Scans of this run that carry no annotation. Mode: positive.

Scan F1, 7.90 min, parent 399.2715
86.096 <38>
93.068 <63>
96.054 <42>
97.102 <27>
109.102 <29>
116.993 <28>
121.063 <29>
136.063 <55>
160.076 <24>
175.062 <31>
189.012 <35>
192.959 <35>
202.083 <26>
205.159 <29>
213.076 <30>
213.161 <27>
221.083 <24>
228.097 <24>
232.138 <28>
238.083 <33>
253.109 <30>
261.221 <43>
264.268 <36>
265.213 <29>
278.174 <25>
363.179 <25>
372.212 <25>
380.290 <35>
382.238 <25>
386.042 <26>
396.358 <29>
399.273 <1000>

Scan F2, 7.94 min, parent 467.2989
81.068 <40>
99.077 <26>
110.069 <32>
122.086 <46>
123.041 <27>
136.049 <28>
136.063 <52>
137.096 <28>
155.081 <28>
155.145 <34>
165.089 <43>
183.097 <55>
184.073 <173>
185.083 <26>
186.151 <28>
194.122 <30>
217.186 <29>
263.137 <29>
264.129 <50>
281.096 <29>
284.094 <25>
286.184 <30>
297.166 <55>
301.129 <32>
307.190 <231>
308.192 <32>
321.692 <29>
325.200 <539>
326.200 <87>
337.159 <30>
355.089 <26>
385.310 <38>
387.262 <34>
409.254 <43>
460.302 <28>
467.298 <1000>

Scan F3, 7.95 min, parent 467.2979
86.097 <65>
87.102 <45>
104.995 <55>
111.084 <39>
136.062 <63>
155.071 <42>
155.142 <104>
166.079 <44>
173.074 <47>
183.099 <123>
184.072 <270>
187.110 <49>
209.121 <39>
213.039 <54>
218.124 <40>
222.151 <37>
227.187 <44>
247.961 <40>
261.223 <39>
262.106 <61>
276.189 <49>
279.227 <68>
290.101 <42>
297.164 <94>
298.170 <48>
307.186 <180>
312.358 <67>
325.197 <477>
326.200 <64>
327.202 <41>
335.219 <56>
336.219 <51>
345.278 <43>
448.255 <66>
465.323 <46>
467.297 <1000>

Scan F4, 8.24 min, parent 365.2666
95.073 <72>
97.066 <45>
104.070 <57>
111.082 <57>
116.053 <49>
140.095 <56>
142.126 <51>
144.936 <44>
151.029 <50>
160.070 <41>
176.067 <50>
183.075 <61>
184.074 <200>
193.084 <44>
230.163 <42>
251.094 <53>
254.102 <46>
277.140 <42>
296.326 <42>
365.267 <1000>

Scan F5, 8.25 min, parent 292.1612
136.062 <18>
145.059 <13>
159.068 <1000>
160.072 <19>
162.091 <18>
163.099 <43>
165.070 <32>
172.076 <36>
173.082 <143>
178.073 <26>
179.082 <39>
183.068 <13>
185.080 <28>
186.092 <23>
187.101 <13>
188.073 <22>
188.105 <39>
189.114 <43>
192.090 <12>
197.082 <36>
207.115 <16>
213.114 <13>
221.130 <113>
227.115 <12>
227.135 <19>
228.138 <67>
233.128 <30>
235.144 <24>
241.126 <24>
242.136 <62>
242.154 <46>
250.084 <13>
255.125 <70>
256.151 <85>
278.146 <54>
292.162 <172>

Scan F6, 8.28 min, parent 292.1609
93.071 <26>
95.088 <28>
123.040 <32>
145.054 <41>
156.094 <28>
159.068 <1000>
160.078 <48>
161.096 <24>
163.100 <52>
165.067 <28>
172.076 <43>
173.064 <26>
173.082 <192>
174.093 <28>
179.084 <63>
184.073 <64>
185.080 <32>
188.072 <44>
189.114 <72>
190.088 <31>
206.104 <26>
212.107 <23>
215.114 <37>
221.130 <142>
222.134 <35>
228.138 <125>
233.129 <55>
234.104 <24>
241.125 <74>
242.125 <48>
255.125 <51>
256.150 <111>
257.156 <49>
270.149 <34>
278.142 <30>
292.162 <135>

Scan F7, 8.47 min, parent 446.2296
73.029 <13>
85.066 <14>
97.100 <11>
99.116 <11>
118.087 <11>
122.082 <10>
136.064 <12>
161.092 <10>
170.119 <10>
171.007 <15>
171.137 <268>
172.139 <42>
179.143 <10>
184.072 <19>
233.113 <11>
281.193 <9>
298.197 <18>
305.676 <17>
306.077 <9>
307.081 <151>
308.097 <47>
309.094 <9>
320.089 <54>
333.089 <9>
334.105 <135>
335.114 <268>
336.116 <56>
337.292 <9>
338.110 <9>
341.173 <12>
367.107 <12>
367.138 <9>
381.293 <9>
418.201 <17>
419.204 <15>
446.229 <1000>

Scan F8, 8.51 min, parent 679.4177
86.097 <69>
98.988 <19>
104.106 <36>
112.050 <21>
116.070 <25>
123.118 <19>
124.998 <30>
166.059 <19>
171.139 <31>
180.143 <20>
184.073 <945>
185.076 <77>
186.073 <53>
190.176 <19>
194.118 <39>
211.091 <23>
233.079 <19>
260.159 <24>
264.266 <23>
274.226 <19>
295.116 <37>
300.285 <28>
347.106 <21>
369.159 <23>
373.248 <21>
377.305 <19>
380.252 <20>
409.294 <45>
453.502 <21>
495.404 <33>
537.485 <22>
641.434 <19>
644.353 <25>
677.407 <27>
677.441 <27>
679.419 <1000>

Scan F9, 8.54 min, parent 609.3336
104.066 <10>
136.062 <17>
148.065 <10>
165.994 <10>
181.082 <15>
184.071 <26>
187.149 <11>
216.102 <10>
226.092 <10>
242.119 <20>
260.171 <13>
264.268 <32>
265.271 <11>
282.150 <10>
284.169 <14>
300.157 <13>
328.153 <15>
345.157 <107>
349.271 <12>
351.148 <13>
370.242 <33>
372.236 <15>
375.177 <15>
382.232 <10>
409.294 <17>
418.208 <11>
425.403 <12>
439.342 <15>
467.372 <22>
468.298 <14>
488.373 <12>
495.296 <11>
525.900 <17>
528.892 <17>
607.350 <13>
609.332 <1000>

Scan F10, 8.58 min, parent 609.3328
88.079 <13>
104.109 <12>
111.079 <13>
140.068 <20>
184.072 <79>
201.079 <12>
202.215 <14>
214.088 <13>
250.254 <11>
260.167 <14>
264.271 <46>
268.097 <18>
286.179 <26>
314.920 <13>
326.211 <16>
328.160 <22>
345.161 <74>
346.157 <19>
348.197 <14>
358.174 <13>
425.397 <20>
446.222 <13>
471.882 <12>
477.094 <11>
495.304 <19>
525.898 <38>
527.904 <16>
529.895 <13>
537.318 <23>
543.897 <13>
544.921 <12>
563.286 <11>
594.448 <12>
607.218 <15>
607.401 <12>
609.333 <1000>

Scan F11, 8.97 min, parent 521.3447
93.069 <21>
100.099 <20>
123.079 <29>
140.078 <21>
149.131 <28>
165.089 <33>
177.090 <19>
184.073 <28>
193.116 <19>
195.100 <27>
209.077 <31>
211.093 <35>
211.129 <46>
237.147 <65>
239.125 <59>
242.157 <23>
244.173 <56>
260.164 <98>
261.165 <25>
264.266 <19>
307.189 <162>
308.193 <56>
325.197 <34>
333.241 <79>
335.226 <27>
351.214 <66>
379.245 <433>
380.248 <61>
407.274 <29>
453.354 <36>
483.378 <24>
501.378 <174>
519.264 <125>
519.313 <45>
519.383 <44>
521.346 <1000>

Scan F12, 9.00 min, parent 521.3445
139.074 <28>
184.068 <44>
209.077 <38>
211.133 <37>
237.146 <47>
239.121 <53>
242.157 <27>
257.227 <42>
260.166 <72>
264.124 <32>
307.187 <211>
308.192 <38>
323.182 <29>
333.206 <31>
333.240 <106>
334.208 <41>
334.240 <32>
351.214 <204>
361.235 <42>
379.242 <159>
380.248 <60>
381.249 <31>
382.328 <32>
389.264 <38>
407.276 <61>
408.281 <44>
453.361 <35>
473.358 <36>
483.359 <48>
500.377 <28>
501.376 <129>
504.388 <45>
519.263 <208>
519.359 <31>
519.390 <94>
521.346 <1000>

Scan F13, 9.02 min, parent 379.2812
86.097 <47>
94.956 <42>
107.085 <56>
109.097 <62>
139.113 <46>
146.058 <48>
151.038 <44>
183.059 <60>
184.070 <87>
184.118 <53>
185.079 <46>
186.080 <46>
205.079 <42>
209.074 <47>
221.111 <46>
265.279 <65>
269.174 <71>
276.171 <45>
282.186 <86>
284.200 <72>
318.173 <43>
318.240 <46>
320.240 <47>
333.167 <47>
343.251 <46>
347.305 <46>
350.308 <57>
363.173 <48>
379.281 <1000>

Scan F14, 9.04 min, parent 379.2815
99.052 <36>
107.084 <23>
111.081 <29>
128.070 <26>
134.097 <33>
136.063 <44>
138.093 <27>
144.938 <26>
159.066 <23>
170.992 <38>
179.105 <46>
190.118 <29>
199.100 <27>
203.107 <24>
208.136 <57>
211.097 <23>
224.099 <24>
290.217 <26>
321.165 <28>
327.154 <33>
338.079 <32>
350.311 <27>
379.281 <1000>

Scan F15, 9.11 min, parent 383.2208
81.069 <77>
105.072 <77>
109.065 <119>
109.102 <87>
117.070 <71>
123.041 <86>
123.081 <93>
130.994 <87>
135.116 <68>
159.068 <118>
174.991 <70>
178.977 <84>
186.091 <75>
187.100 <87>
197.172 <73>
223.101 <84>
224.240 <78>
225.108 <77>
269.140 <70>
283.039 <94>
309.663 <89>
311.150 <103>
327.231 <73>
336.295 <75>
337.116 <68>
383.222 <1000>

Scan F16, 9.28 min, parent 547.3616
97.099 <103>
105.000 <105>
109.099 <82>
123.013 <63>
123.115 <108>
125.096 <115>
129.068 <64>
132.101 <63>
136.068 <89>
143.105 <107>
195.100 <72>
205.079 <422>
215.107 <67>
233.113 <900>
260.166 <191>
261.144 <95>
261.171 <76>
264.267 <105>
268.172 <153>
270.182 <77>
307.197 <95>
350.250 <75>
352.268 <90>
359.216 <75>
366.810 <64>
375.213 <200>
377.187 <112>
377.231 <194>
378.196 <86>
403.243 <132>
405.264 <286>
421.140 <75>
433.245 <101>
433.293 <92>
545.353 <130>
547.364 <1000>

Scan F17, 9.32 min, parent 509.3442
86.058 <15>
93.072 <16>
131.084 <14>
144.077 <18>
147.118 <15>
166.086 <15>
168.137 <17>
172.133 <20>
183.096 <17>
184.138 <14>
186.147 <22>
200.205 <15>
211.109 <14>
240.156 <22>
252.270 <34>
258.171 <66>
260.161 <16>
270.086 <15>
279.117 <15>
301.216 <20>
313.275 <22>
321.205 <173>
322.206 <50>
325.198 <91>
326.198 <16>
338.304 <69>
343.137 <20>
349.236 <161>
350.238 <23>
350.303 <16>
353.231 <135>
354.233 <44>
429.321 <39>
430.315 <15>
507.348 <23>
509.344 <1000>

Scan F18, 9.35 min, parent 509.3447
125.063 <39>
155.108 <27>
166.110 <36>
171.100 <26>
184.080 <45>
184.135 <32>
198.965 <23>
211.132 <86>
214.155 <30>
215.034 <83>
215.179 <24>
236.120 <26>
240.096 <24>
240.163 <52>
240.267 <28>
243.094 <28>
258.145 <41>
258.171 <147>
259.174 <65>
286.191 <25>
300.359 <29>
305.177 <28>
319.280 <25>
321.204 <274>
322.205 <48>
325.198 <104>
338.304 <100>
339.295 <47>
349.237 <142>
350.239 <66>
353.229 <221>
354.231 <79>
429.325 <53>
467.209 <38>
507.435 <28>
509.344 <1000>

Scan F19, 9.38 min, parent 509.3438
85.100 <28>
123.113 <36>
137.097 <40>
139.074 <46>
155.069 <26>
166.125 <45>
183.102 <37>
184.075 <28>
184.133 <27>
196.101 <28>
208.132 <26>
213.124 <33>
217.084 <28>
228.104 <25>
228.194 <70>
229.142 <28>
244.171 <24>
258.169 <42>
270.181 <25>
286.200 <30>
305.178 <47>
311.149 <24>
321.203 <114>
322.212 <34>
325.202 <61>
326.185 <31>
349.235 <288>
350.237 <54>
351.168 <26>
353.233 <173>
377.264 <104>
409.217 <24>
419.312 <35>
429.320 <48>
507.364 <25>
509.345 <1000>

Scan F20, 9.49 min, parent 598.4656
97.069 <19>
122.082 <20>
132.065 <20>
154.124 <47>
155.105 <20>
166.121 <59>
168.137 <59>
172.132 <94>
184.133 <111>
185.135 <35>
186.150 <55>
194.150 <21>
210.152 <37>
228.161 <27>
240.158 <90>
241.162 <21>
242.176 <35>
258.169 <624>
259.173 <112>
260.166 <26>
284.166 <46>
288.187 <19>
340.321 <33>
352.321 <109>
353.322 <31>
354.334 <20>
378.339 <20>
390.336 <29>
408.349 <74>
426.357 <421>
427.357 <89>
473.341 <20>
519.259 <22>
581.454 <20>
596.440 <36>
598.466 <1000>

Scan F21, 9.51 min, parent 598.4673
86.060 <34>
109.064 <9>
137.095 <11>
154.121 <40>
155.106 <35>
166.123 <81>
168.138 <21>
172.133 <63>
173.118 <11>
184.132 <124>
185.136 <15>
186.149 <58>
210.150 <29>
211.134 <11>
222.149 <22>
228.158 <16>
240.159 <117>
241.161 <18>
242.174 <12>
258.169 <706>
259.172 <103>
260.176 <20>
340.321 <60>
341.326 <17>
352.319 <120>
353.323 <34>
354.333 <24>
378.335 <32>
390.337 <30>
396.345 <9>
408.347 <79>
409.348 <20>
410.362 <22>
426.357 <430>
427.359 <97>
598.467 <1000>

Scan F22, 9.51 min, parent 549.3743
135.116 <42>
139.074 <24>
159.072 <25>
165.055 <44>
167.071 <47>
168.073 <25>
183.063 <68>
183.097 <32>
185.080 <69>
233.190 <23>
237.147 <76>
252.271 <34>
260.163 <91>
264.267 <282>
265.271 <50>
272.201 <25>
275.118 <25>
278.280 <38>
282.280 <69>
295.147 <24>
335.220 <79>
336.219 <56>
361.236 <40>
377.195 <27>
379.245 <80>
380.244 <33>
389.266 <40>
405.332 <24>
407.276 <264>
408.283 <70>
425.287 <25>
437.210 <59>
439.234 <46>
534.526 <38>
547.376 <98>
549.375 <1000>

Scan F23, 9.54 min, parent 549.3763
93.074 <33>
109.102 <33>
138.065 <44>
165.054 <53>
183.065 <33>
184.071 <55>
194.084 <38>
197.079 <28>
237.143 <63>
243.083 <29>
252.267 <48>
260.166 <110>
264.268 <331>
265.268 <54>
270.186 <46>
278.287 <42>
282.280 <116>
288.196 <52>
298.345 <58>
319.210 <30>
335.219 <184>
336.227 <50>
351.217 <34>
353.229 <55>
378.301 <45>
379.243 <194>
380.249 <48>
407.278 <248>
408.279 <90>
437.244 <30>
439.231 <29>
476.388 <35>
490.325 <31>
547.378 <138>
547.676 <32>
549.375 <1000>

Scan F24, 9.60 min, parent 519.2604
98.104 <30>
101.059 <27>
123.040 <36>
136.045 <33>
136.062 <131>
137.096 <25>
147.120 <26>
161.108 <33>
171.087 <24>
175.039 <29>
179.067 <23>
184.072 <42>
193.120 <43>
211.090 <27>
225.071 <32>
242.154 <53>
261.160 <44>
307.108 <24>
311.294 <28>
335.225 <24>
345.103 <23>
363.243 <47>
364.185 <29>
382.210 <27>
389.294 <26>
440.956 <27>
447.300 <25>
450.288 <27>
462.354 <30>
490.390 <27>
501.383 <41>
517.310 <39>
517.350 <47>
517.377 <58>
517.432 <42>
519.262 <1000>

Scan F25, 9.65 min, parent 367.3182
69.071 <62>
120.090 <85>
125.082 <52>
136.058 <50>
147.115 <149>
156.080 <62>
157.102 <55>
161.130 <50>
167.067 <50>
184.069 <59>
193.084 <48>
223.096 <52>
231.213 <59>
234.232 <51>
235.092 <59>
236.234 <60>
237.181 <61>
261.182 <50>
367.318 <1000>

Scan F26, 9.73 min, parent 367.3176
71.085 <505>
93.068 <604>
109.064 <527>
123.119 <461>
125.131 <461>
131.086 <417>
145.101 <461>
153.052 <450>
156.179 <681>
157.100 <539>
159.118 <450>
175.148 <1000>
187.145 <539>
193.193 <802>
209.079 <802>
210.181 <539>
220.206 <583>
221.115 <890>
228.199 <483>
237.108 <472>
251.121 <835>
269.116 <517>
295.148 <472>
311.185 <505>
349.201 <461>
365.162 <483>

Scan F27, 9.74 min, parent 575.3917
67.061 <12>
136.062 <11>
137.062 <19>
139.072 <10>
183.099 <15>
188.091 <11>
211.129 <34>
243.156 <13>
245.149 <21>
260.163 <80>
261.167 <12>
263.162 <54>
264.169 <15>
284.164 <19>
288.197 <11>
292.152 <12>
296.199 <11>
335.219 <115>
336.226 <20>
353.229 <21>
361.232 <12>
377.233 <11>
382.188 <11>
387.250 <47>
388.262 <12>
405.260 <126>
406.265 <41>
415.285 <17>
423.235 <17>
433.291 <180>
434.292 <72>
434.337 <12>
435.293 <11>
573.409 <18>
573.441 <17>
575.391 <1000>

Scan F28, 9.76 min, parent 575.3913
95.084 <23>
101.073 <27>
105.003 <24>
123.079 <20>
130.089 <15>
152.058 <23>
152.117 <15>
165.091 <23>
183.099 <23>
260.162 <100>
261.166 <26>
263.160 <52>
264.166 <20>
265.158 <16>
270.187 <16>
296.200 <16>
308.089 <21>
335.220 <171>
336.225 <41>
343.186 <15>
353.230 <27>
361.230 <25>
387.249 <40>
405.262 <177>
406.261 <82>
415.277 <50>
423.233 <21>
433.291 <276>
434.294 <41>
447.330 <17>
465.244 <17>
475.261 <34>
546.415 <18>
573.369 <23>
573.414 <58>
575.392 <1000>

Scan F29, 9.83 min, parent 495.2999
67.053 <47>
97.065 <45>
97.101 <35>
115.058 <38>
116.073 <40>
134.059 <35>
161.098 <35>
177.088 <41>
181.087 <40>
184.080 <44>
194.078 <49>
197.079 <40>
219.107 <43>
225.118 <57>
240.137 <99>
242.154 <62>
244.177 <38>
257.120 <40>
258.105 <36>
260.168 <40>
286.200 <37>
288.202 <58>
298.270 <37>
308.124 <38>
327.228 <36>
335.184 <48>
336.252 <43>
349.168 <40>
365.177 <49>
441.217 <110>
442.218 <66>
476.378 <47>
478.404 <308>
479.408 <71>
493.387 <39>
495.299 <1000>

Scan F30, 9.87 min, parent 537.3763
95.085 <19>
183.098 <19>
244.171 <24>
258.147 <57>
259.154 <20>
260.164 <264>
261.168 <27>
264.268 <171>
265.269 <32>
272.204 <17>
282.278 <82>
283.283 <26>
284.167 <25>
284.292 <21>
286.181 <23>
299.303 <17>
307.110 <34>
321.204 <78>
322.210 <17>
325.196 <27>
349.234 <282>
350.240 <64>
353.230 <104>
354.234 <28>
363.175 <56>
364.179 <21>
377.266 <88>
378.271 <23>
381.260 <117>
382.264 <50>
441.223 <22>
495.301 <84>
496.306 <38>
497.280 <200>
498.282 <50>
537.377 <1000>

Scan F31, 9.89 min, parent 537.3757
159.068 <26>
183.099 <37>
210.184 <21>
211.130 <59>
244.168 <34>
258.149 <56>
260.164 <479>
261.169 <29>
264.268 <172>
265.271 <49>
281.298 <22>
282.279 <124>
284.163 <24>
284.294 <21>
299.308 <42>
307.109 <42>
308.113 <25>
321.206 <22>
325.197 <21>
349.234 <326>
350.239 <112>
353.230 <102>
354.234 <47>
363.172 <47>
364.174 <32>
377.267 <151>
378.271 <29>
381.261 <152>
382.268 <36>
441.217 <42>
492.387 <22>
497.280 <214>
498.283 <86>
506.399 <22>
522.528 <32>
537.376 <1000>

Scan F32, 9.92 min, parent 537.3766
244.169 <42>
245.170 <34>
258.149 <113>
260.164 <1000>
261.168 <67>
264.269 <255>
265.272 <70>
266.283 <27>
274.143 <38>
276.161 <57>
281.291 <24>
282.278 <188>
283.285 <36>
284.167 <41>
284.294 <23>
286.180 <28>
307.107 <72>
321.200 <21>
325.199 <35>
349.234 <70>
353.232 <57>
363.174 <68>
364.176 <50>
368.315 <21>
377.265 <130>
378.269 <28>
381.262 <64>
405.298 <32>
419.237 <31>
441.222 <34>
497.279 <374>
498.285 <97>
507.406 <22>
515.290 <23>
535.401 <69>
537.377 <301>

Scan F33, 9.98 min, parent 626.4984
102.055 <36>
154.124 <11>
196.132 <31>
196.163 <11>
212.162 <12>
214.177 <14>
233.189 <162>
234.193 <27>
238.180 <14>
250.179 <16>
258.170 <18>
265.157 <17>
268.191 <12>
286.200 <168>
287.205 <29>
308.257 <1000>
309.260 <245>
310.264 <25>
334.239 <13>
348.084 <12>
352.320 <24>
377.279 <472>
378.280 <89>
378.343 <11>
390.342 <12>
426.356 <85>
427.357 <25>
515.354 <15>
516.352 <10>
525.896 <36>
526.892 <38>
527.904 <10>
544.910 <12>
624.422 <12>
624.465 <10>
626.499 <213>

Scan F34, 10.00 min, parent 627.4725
58.068 <24>
86.061 <27>
95.085 <20>
102.055 <46>
182.153 <24>
196.133 <43>
196.167 <17>
212.164 <39>
226.087 <19>
233.189 <130>
234.193 <18>
240.156 <25>
258.170 <22>
268.191 <25>
286.199 <286>
287.201 <59>
288.194 <21>
308.257 <1000>
309.260 <206>
340.321 <25>
352.319 <35>
354.339 <20>
377.241 <15>
377.279 <400>
378.282 <81>
382.372 <16>
408.345 <43>
426.358 <146>
427.360 <68>
428.362 <18>
454.385 <28>
515.347 <16>
525.894 <85>
526.898 <23>
543.911 <32>
627.474 <350>

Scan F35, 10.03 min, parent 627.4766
102.055 <41>
155.106 <18>
166.123 <15>
184.133 <13>
196.133 <24>
200.166 <14>
233.190 <73>
240.155 <16>
258.169 <137>
259.173 <28>
260.168 <13>
268.190 <15>
286.201 <105>
287.205 <17>
308.257 <1000>
309.260 <173>
310.258 <15>
313.198 <13>
334.235 <16>
352.319 <28>
354.336 <14>
368.351 <14>
377.279 <311>
378.281 <72>
426.356 <71>
427.365 <16>
437.392 <17>
454.388 <99>
455.392 <26>
515.347 <14>
525.894 <43>
526.902 <20>
543.906 <42>
561.920 <14>
575.335 <13>
627.475 <313>

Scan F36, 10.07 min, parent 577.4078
98.060 <14>
101.069 <20>
136.059 <18>
155.108 <12>
161.129 <23>
165.091 <12>
174.180 <12>
237.144 <52>
252.278 <14>
260.163 <202>
261.164 <41>
264.269 <34>
270.186 <28>
284.165 <58>
286.181 <42>
288.197 <33>
296.089 <18>
296.203 <24>
296.307 <13>
335.219 <118>
336.223 <26>
353.231 <23>
363.255 <78>
364.257 <13>
379.252 <24>
381.266 <12>
407.278 <177>
408.279 <22>
409.288 <20>
435.309 <190>
436.309 <70>
517.434 <13>
559.393 <14>
575.313 <13>
575.393 <41>
577.407 <1000>

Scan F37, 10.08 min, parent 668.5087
70.065 <23>
82.065 <16>
86.061 <17>
124.074 <14>
125.095 <19>
147.117 <14>
149.128 <14>
152.106 <20>
154.123 <25>
166.122 <32>
172.133 <33>
184.132 <50>
186.151 <25>
194.154 <14>
204.136 <25>
210.151 <23>
222.149 <148>
223.150 <15>
240.158 <733>
241.162 <88>
242.173 <14>
252.268 <22>
258.170 <214>
259.174 <26>
264.267 <65>
282.279 <17>
325.280 <14>
412.269 <34>
413.276 <20>
430.282 <16>
496.399 <480>
497.402 <171>
498.408 <30>
590.430 <14>
666.567 <21>
668.509 <1000>

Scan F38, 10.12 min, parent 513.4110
71.086 <11>
121.100 <11>
123.043 <19>
123.119 <12>
146.060 <11>
163.153 <10>
165.121 <10>
175.062 <19>
177.086 <11>
188.075 <10>
193.195 <11>
195.067 <16>
198.148 <11>
226.182 <20>
228.197 <14>
233.115 <10>
233.133 <18>
237.110 <11>
244.169 <32>
258.150 <123>
259.153 <28>
260.163 <101>
263.089 <12>
277.161 <14>
286.190 <15>
307.111 <37>
354.223 <12>
363.170 <33>
364.179 <17>
419.233 <15>
439.239 <10>
468.386 <36>
480.375 <15>
510.962 <13>
511.401 <90>
513.412 <1000>

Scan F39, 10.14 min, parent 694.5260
122.079 <18>
139.111 <24>
147.126 <17>
148.117 <18>
149.141 <18>
153.129 <17>
166.119 <25>
172.133 <51>
184.133 <54>
185.139 <20>
194.155 <32>
204.135 <17>
210.147 <38>
222.148 <214>
223.151 <26>
240.159 <679>
241.161 <109>
242.177 <23>
258.171 <164>
259.177 <23>
260.166 <17>
264.268 <43>
265.253 <27>
352.294 <20>
412.271 <88>
413.272 <28>
430.275 <17>
522.417 <609>
523.420 <185>
551.504 <26>
553.516 <17>
610.469 <42>
632.449 <19>
692.372 <27>
692.472 <85>
694.528 <1000>

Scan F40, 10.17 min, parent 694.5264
67.057 <17>
84.045 <24>
109.065 <17>
147.084 <20>
154.122 <41>
172.133 <45>
184.133 <102>
186.150 <22>
187.150 <23>
194.155 <44>
204.138 <44>
210.147 <26>
222.148 <157>
223.155 <26>
224.164 <19>
240.159 <613>
241.163 <111>
242.170 <31>
258.169 <110>
259.173 <17>
260.168 <23>
264.269 <29>
268.169 <17>
412.274 <32>
413.276 <37>
430.292 <32>
502.501 <22>
506.428 <17>
522.417 <616>
523.420 <255>
524.428 <59>
551.505 <68>
632.423 <17>
692.373 <39>
692.473 <63>
694.528 <1000>

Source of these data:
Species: Pseudomonas aeruginosa
Acquired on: impact
Porcine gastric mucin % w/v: 0.5
Medium: Soothill artificial sputum medium
Setting: static 24-well plate, 37 C
Strain: PAO1
Time: 72 h
Title: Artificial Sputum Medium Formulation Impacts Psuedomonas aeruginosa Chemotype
